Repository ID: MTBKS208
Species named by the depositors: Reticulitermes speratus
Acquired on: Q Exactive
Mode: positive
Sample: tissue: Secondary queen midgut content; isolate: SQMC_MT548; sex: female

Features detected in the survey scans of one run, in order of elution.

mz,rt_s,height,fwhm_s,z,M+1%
555.3539,1128,2.8e4,49,-,-
401.7636,1128,2.6e4,25,-,-
304.2661,1131,5.3e4,61,-,-
345.9397,1132,2.9e4,27,-,-
251.1852,1132,2.5e4,25,-,-
331.9739,1136,8.8e4,7,-,-
339.9039,1136,6.2e4,7,-,-
330.9157,1136,5.1e4,9,-,-
247.9433,1136,4.3e4,17,-,-
382.8384,1136,2.5e4,11,-,-
283.8996,1136,2.4e4,42,-,-
327.9191,1136,2.4e4,9,-,-
436.3422,1140,3.0e4,43,-,-
274.2740,1141,2.4e4,45,-,-
471.3263,1145,6.6e4,10,-,-
403.1550,1145,3.6e4,8,-,-
337.1670,1145,3.6e4,10,-,-
794.3249,1145,2.6e4,104,-,-
480.2341,1146,2.5e4,10,-,-
471.1429,1148,2.8e4,8,-,-
304.1909,1148,2.3e4,47,-,-
441.2522,1151,3.5e4,14,-,-
297.0824,1151,3.2e4,25,-,-
658.5103,1151,3.2e4,110,-,-
379.2822,1151,3.0e4,9,-,-
312.9428,1153,7.9e4,12,-,-
330.9156,1153,5.3e4,7,-,-
332.9594,1153,3.2e4,14,-,-
327.9192,1153,3.1e4,16,-,-
243.0427,1153,2.9e4,32,-,-
261.9175,1153,2.9e4,50,-,-
422.2897,1153,2.6e4,23,-,-
404.1590,1153,2.6e4,15,-,-
354.3366,1153,2.5e4,14,-,-
372.8830,1153,2.5e4,65,-,-
761.2209,1153,2.4e4,42,-,-
495.2528,1153,2.2e4,21,-,-
436.3786,1157,9.4e4,10,1,39
346.9844,1158,2.5e4,49,-,-
315.1414,1160,2.7e4,69,-,-
